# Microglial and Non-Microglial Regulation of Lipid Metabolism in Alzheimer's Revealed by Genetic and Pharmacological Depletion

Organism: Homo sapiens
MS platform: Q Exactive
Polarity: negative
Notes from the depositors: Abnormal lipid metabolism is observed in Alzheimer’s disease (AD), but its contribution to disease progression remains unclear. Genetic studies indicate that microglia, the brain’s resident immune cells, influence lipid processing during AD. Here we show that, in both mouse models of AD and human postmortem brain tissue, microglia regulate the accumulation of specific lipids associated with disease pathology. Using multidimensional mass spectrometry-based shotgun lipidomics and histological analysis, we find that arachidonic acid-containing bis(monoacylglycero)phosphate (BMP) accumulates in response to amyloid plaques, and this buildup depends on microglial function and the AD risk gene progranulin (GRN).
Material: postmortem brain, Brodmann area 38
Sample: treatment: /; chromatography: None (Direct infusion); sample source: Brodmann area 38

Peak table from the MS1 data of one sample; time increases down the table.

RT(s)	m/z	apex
113	768.539	4.8e4
113	870.615	4.6e4
113	851.518	4.4e4
113	651.401	4.4e4
113	934.934	6.9e4
113	862.646	6.6e4
113	903.598	5.7e4
113	701.525	4.8e4
113	692.460	4.6e4
113	990.917	4.5e4
114	731.498	6.0e4
115	627.447	3.9e4
115	681.467	7.3e4
115	618.875	6.7e4
115	566.948	6.2e4
115	575.951	4.7e4
116	660.442	7.4e4
116	941.913	7.3e4
116	682.440	7.3e4
116	802.510	7.2e4
116	783.494	7.2e4
116	764.002	7.1e4
116	796.513	7.1e4
116	822.572	7.0e4
116	773.486	6.9e4
116	836.936	6.9e4
116	630.535	6.8e4
116	609.483	6.8e4
116	869.547	5.5e4
116	842.498	5.5e4
116	827.450	5.0e4
117	591.760	6.5e4
117	758.928	6.2e4
117	563.499	6.1e4
117	821.849	5.4e4
118	583.452	6.2e4
118	658.943	6.0e4
118	906.514	5.9e4
118	772.479	4.3e4
118	845.558	6.4e4
118	778.534	6.0e4
118	736.434	5.2e4
118	616.357	5.0e4
119	724.939	6.9e4
119	581.868	6.3e4
119	877.619	5.3e4
120	842.498	4.5e4
120	701.486	7.5e4
120	869.546	6.9e4
120	803.535	6.8e4
120	866.511	6.7e4
120	759.494	6.0e4
120	678.468	5.9e4
120	894.617	5.4e4
120	754.532	5.4e4
120	908.529	5.1e4
120	718.460	4.9e4
120	678.239	4.3e4
120	781.511	3.9e4
121	753.010	6.5e4
121	699.490	5.2e4
121	799.531	5.1e4
121	851.519	4.9e4
121	856.923	4.5e4
121	701.525	5.0e4
121	834.784	4.3e4
122	870.614	6.0e4
122	682.440	4.0e4
122	975.775	4.5e4
123	857.460	6.4e4
123	752.554	6.3e4
123	723.490	5.6e4
123	839.589	3.8e4
123	885.496	6.2e4
123	859.926	5.2e4
123	795.529	5.0e4
123	760.541	4.9e4
125	866.512	6.4e4
125	780.944	5.8e4
125	684.581	5.2e4
126	601.492	5.8e4
126	726.434	4.3e4
126	877.619	5.8e4
126	678.902	4.8e4
126	583.452	4.1e4
126	717.934	3.9e4
126	802.951	3.6e4
127	728.553	3.9e4
128	630.371	7.1e4
128	788.574	6.8e4
128	841.926	6.1e4
128	566.948	5.8e4
128	934.934	5.8e4
128	870.614	4.5e4
128	721.515	4.0e4
128	676.437	3.9e4
128	796.511	7.2e4
129	741.935	5.5e4
129	791.932	5.4e4
129	752.554	5.1e4
129	988.835	5.1e4
129	821.849	5.0e4
129	651.401	4.9e4
129	828.569	4.8e4
129	848.799	4.1e4
130	851.519	6.9e4
130	611.498	6.5e4
130	876.423	6.0e4
130	991.910	5.3e4
130	803.535	4.9e4
130	877.619	4.7e4
130	608.470	4.7e4
130	560.471	4.6e4
130	602.514	4.2e4
130	772.479	6.4e4
130	759.973	6.0e4
130	582.875	5.7e4
130	780.577	5.3e4
131	869.547	3.3e4
131	698.966	7.4e4
131	821.546	5.8e4
131	678.467	5.5e4
132	854.574	7.5e4
132	729.010	5.7e4
132	619.379	4.9e4
133	728.554	7.2e4
133	745.552	6.9e4
133	699.490	6.5e4
133	751.521	5.4e4
133	839.590	4.6e4
133	812.572	4.6e4
134	580.860	7.4e4
134	604.860	5.7e4
134	634.942	5.3e4
134	759.472	5.6e4
136	741.011	7.2e4
136	844.599	7.1e4
136	802.509	6.6e4
136	563.499	6.0e4
136	759.494	5.5e4
136	627.446	5.0e4
136	731.989	4.7e4
136	773.486	4.5e4
136	701.525	5.9e4
137	843.426	7.5e4
137	885.587	7.4e4
137	581.868	7.1e4
137	684.580	7.0e4
137	591.946	6.8e4
137	700.981	6.4e4
137	797.542	6.3e4
137	990.916	6.0e4
137	566.948	5.6e4
137	630.535	5.5e4
137	753.011	5.4e4
137	877.619	5.1e4
137	835.567	4.6e4
137	764.003	7.5e4
137	768.539	7.4e4
137	758.928	7.0e4
137	767.931	6.7e4
137	736.433	6.5e4
137	740.935	5.7e4
137	609.482	5.5e4
137	568.533	4.8e4
138	824.570	5.5e4
138	862.607	5.1e4
138	975.773	5.9e4
138	658.439	4.9e4
139	941.913	6.4e4
139	842.498	6.0e4
139	917.531	5.4e4
139	741.377	4.1e4
139	556.299	3.6e4
140	570.335	7.0e4
140	743.535	5.4e4
140	750.930	5.2e4
140	885.598	4.5e4
140	762.514	4.2e4
140	616.859	6.4e4
140	857.460	5.4e4
140	602.514	5.1e4
142	812.572	6.9e4
142	788.575	6.8e4
142	678.467	5.9e4
142	631.467	5.5e4
142	976.415	5.4e4
142	848.799	4.4e4
143	906.513	5.0e4
143	836.936	6.4e4
143	766.509	6.2e4
143	823.561	6.2e4
144	843.509	5.2e4
144	684.581	4.8e4
144	973.829	6.2e4
144	822.594	4.8e4
145	699.489	5.9e4
147	568.534	6.5e4
148	604.860	7.1e4
148	582.278	7.0e4
